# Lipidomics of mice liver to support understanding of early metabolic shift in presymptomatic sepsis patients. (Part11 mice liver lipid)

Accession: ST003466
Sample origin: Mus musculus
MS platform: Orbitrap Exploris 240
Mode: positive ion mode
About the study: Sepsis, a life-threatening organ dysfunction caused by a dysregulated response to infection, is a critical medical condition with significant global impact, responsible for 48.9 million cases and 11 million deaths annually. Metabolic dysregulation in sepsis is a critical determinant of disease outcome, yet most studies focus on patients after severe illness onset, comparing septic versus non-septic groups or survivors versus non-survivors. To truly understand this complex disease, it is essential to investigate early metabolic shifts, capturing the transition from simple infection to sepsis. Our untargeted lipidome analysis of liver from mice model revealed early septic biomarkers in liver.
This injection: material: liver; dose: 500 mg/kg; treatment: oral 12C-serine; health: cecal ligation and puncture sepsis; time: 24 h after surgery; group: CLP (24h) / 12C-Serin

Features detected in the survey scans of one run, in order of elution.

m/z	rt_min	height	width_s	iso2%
811.531	6.30	2.3e5	7	-
242.121	6.30	2.0e5	32	-
1011.083	6.30	1.9e5	8	-
776.232	6.30	1.9e5	31	-
750.507	6.31	6.7e5	7	-
836.200	6.31	6.1e5	7	61
938.533	6.31	5.3e5	7	55
512.415	6.31	2.5e5	7	-
793.561	6.31	2.4e5	5	-
475.741	6.31	2.3e5	8	-
222.112	6.31	2.1e5	20	-
778.230	6.31	1.7e5	6	-
227.448	6.31	1.6e5	9	-
866.523	6.32	1.1e6	8	-
872.539	6.32	8.0e5	8	-
966.528	6.32	5.6e5	7	-
410.762	6.32	4.6e5	7	-
801.543	6.32	3.8e5	6	-
863.511	6.32	3.2e5	7	-
864.231	6.32	2.9e5	5	-
748.310	6.32	2.6e5	4	-
681.472	6.32	2.1e5	4	-
883.505	6.32	2.0e5	7	-
227.450	6.32	2.0e5	8	-
903.520	6.32	1.9e5	5	-
616.462	6.32	1.5e5	27	-
726.530	6.33	6.5e5	5	-
935.513	6.33	3.6e5	7	-
996.479	6.33	2.5e5	9	-
835.536	6.33	2.5e5	3	-
904.590	6.35	5.6e5	6	-
717.516	6.35	2.5e5	5	-
283.175	6.35	1.8e5	5	-
463.130	6.35	1.7e5	5	-
798.459	6.37	2.1e5	4	-
758.472	6.37	1.4e5	7	-
736.489	6.38	6.3e5	7	-
820.441	6.38	1.6e5	4	-
844.585	6.38	1.4e5	5	-
520.333	6.38	1.4e5	3	-
906.317	6.38	1.3e5	4	-
450.431	6.42	3.3e5	7	-
628.218	6.44	2.8e5	9	-
626.216	6.46	7.6e5	10	-
627.216	6.47	5.1e5	9	-
560.903	6.48	1.4e5	7	-
786.503	6.49	6.4e5	8	-
870.457	6.49	1.7e5	7	-
802.472	6.49	1.3e5	9	-
808.486	6.50	1.8e5	7	-
760.491	6.51	1.9e5	7	-
762.820	6.51	1.6e5	7	-
792.575	6.51	1.5e5	7	-
716.230	6.52	5.6e5	5	50
729.230	6.52	4.6e5	6	-
728.230	6.52	4.6e5	6	-
815.542	6.52	2.2e5	14	-
688.185	6.52	1.8e5	7	-
653.143	6.52	1.5e5	6	-
225.132	6.52	1.5e5	20	-
774.253	6.52	1.4e5	5	-
667.176	6.53	1.3e6	7	49
685.186	6.53	7.7e5	7	49
758.276	6.53	6.6e5	7	54
432.280	6.53	1.7e5	13	-
580.106	6.53	1.3e5	6	-
563.074	6.54	3.0e5	6	42
376.396	6.55	2.1e5	3	-
651.144	6.55	2.0e5	6	-
652.146	6.55	1.7e5	7	-
612.163	6.55	1.4e5	6	-
814.538	6.57	4.5e5	14	-
579.106	6.57	1.7e5	7	-
916.592	6.57	1.6e5	7	-
738.208	6.57	1.5e5	7	-
742.562	6.58	7.4e5	5	-
798.529	6.58	5.1e5	5	25
866.573	6.58	3.4e5	5	-
913.199	6.58	1.8e5	7	-
777.078	6.58	1.6e5	10	-
796.914	6.58	1.3e5	7	-
570.547	6.59	1.0e6	5	-
840.507	6.59	3.1e5	7	-
1030.765	6.59	1.4e5	8	-
238.099	6.59	1.3e5	18	-
767.535	6.60	4.0e5	10	-
788.522	6.60	3.6e5	9	-
882.599	6.60	3.0e5	7	-
816.587	6.60	2.2e5	9	-
228.105	6.60	1.8e5	31	-
432.280	6.60	1.5e5	5	-
752.522	6.61	4.1e5	7	-
781.556	6.61	3.1e5	7	-
824.542	6.61	3.0e5	5	-
789.527	6.61	3.0e5	7	-
730.537	6.61	2.1e5	11	-
722.513	6.61	1.9e5	4	-
912.197	6.61	1.4e5	7	-
397.754	6.62	2.9e5	5	-
401.738	6.62	2.7e5	5	-
628.194	6.62	1.9e5	7	-
232.928	6.62	1.9e5	21	-
772.398	6.62	1.9e5	3	-
338.342	6.62	1.9e5	8	-
372.244	6.62	1.6e5	7	-
834.572	6.63	8.3e5	5	-
818.571	6.63	2.6e5	5	-
236.168	6.63	2.5e5	13	-
220.935	6.63	2.1e5	18	-
767.577	6.63	1.6e5	3	-
839.527	6.63	1.4e5	3	-
768.553	6.64	9.2e5	7	-
331.248	6.64	2.9e5	7	-
820.586	6.64	2.3e5	5	-
842.590	6.64	2.1e5	5	-
502.293	6.64	1.4e5	5	-
858.600	6.65	5.7e5	8	-
371.264	6.65	5.1e5	5	-
904.591	6.65	4.2e5	6	-
386.378	6.65	2.8e5	7	-
660.492	6.65	2.3e5	7	-
878.574	6.65	2.2e5	7	-
394.316	6.65	2.0e5	8	-
578.478	6.66	2.8e5	3	-
723.050	6.66	2.5e5	4	-
496.420	6.66	1.7e5	7	-
913.527	6.71	5.8e5	2	-
958.509	6.72	1.1e6	12	-
1270.807	6.74	8.8e5	6	-
827.049	6.75	1.1e6	6	-
227.450	6.76	1.2e6	8	-
1262.319	6.76	1.0e6	5	-
774.047	6.76	8.8e5	5	-
762.504	6.77	1.4e6	10	-
1270.311	6.77	1.3e6	6	-
859.538	6.78	1.1e6	9	-
780.554	6.78	7.0e5	5	-
990.525	6.81	8.2e5	12	-
850.250	6.81	4.8e5	5	-
893.533	6.82	6.9e5	3	-
913.526	6.84	5.2e5	6	-
792.553	6.84	5.2e5	5	-
864.623	6.84	5.0e5	5	-
962.530	6.85	1.2e6	8	-
360.362	6.86	4.7e5	22	-
851.251	6.87	2.9e5	20	-
758.560	6.87	2.6e5	10	-
865.625	6.87	2.5e5	4	-
894.539	6.87	2.0e5	4	-
368.425	6.87	1.6e5	18	-
907.511	6.87	1.5e5	12	-
228.105	6.88	2.0e5	18	-
232.928	6.89	1.5e5	18	-
777.583	6.90	2.3e5	5	-
625.422	6.90	1.6e5	5	-
776.580	6.91	2.3e5	8	-
789.242	6.91	2.3e5	5	-
609.449	6.91	1.7e5	4	-
554.176	6.91	1.7e5	18	-
703.214	6.91	1.6e5	11	-
604.493	6.92	1.8e5	6	-
774.565	6.92	1.5e5	4	-
760.464	6.94	1.4e5	16	-
918.543	6.94	1.3e5	8	-
350.254	6.95	2.2e5	19	-
438.379	6.95	1.9e5	21	-
716.523	6.95	1.9e5	7	-
354.285	6.95	1.4e5	17	-
344.228	6.95	1.4e5	5	-
387.215	6.95	1.4e5	11	-
922.555	6.96	4.2e5	8	-
435.770	6.96	3.2e5	9	-
988.548	6.96	2.8e5	10	-
842.060	6.96	1.9e5	7	-
818.593	6.96	1.8e5	8	-
974.510	6.96	1.8e5	7	-
445.120	6.96	1.7e5	10	-
855.068	6.96	1.7e5	8	-
864.526	6.96	1.6e5	6	-
848.517	6.96	1.6e5	16	-
220.935	6.96	1.5e5	18	-
854.040	6.96	1.5e5	7	-
904.590	6.96	1.5e5	6	-
680.480	6.96	1.4e5	5	-
672.411	6.96	1.4e5	10	-
790.538	6.97	4.5e5	9	-
760.629	6.97	3.3e5	6	-
1016.542	6.97	2.3e5	9	-
939.543	6.97	2.2e5	9	-
774.735	6.97	1.9e5	5	-
795.574	6.97	1.8e5	9	-
870.541	6.98	1.3e6	9	31
984.525	6.98	3.1e5	9	-
782.074	6.98	2.5e5	7	-
737.641	6.98	1.9e5	9	-
702.215	6.98	1.8e5	18	-
852.061	6.98	1.6e5	6	-
858.525	6.99	1.1e6	9	-
764.522	6.99	8.1e5	9	-
916.537	6.99	6.0e5	10	-
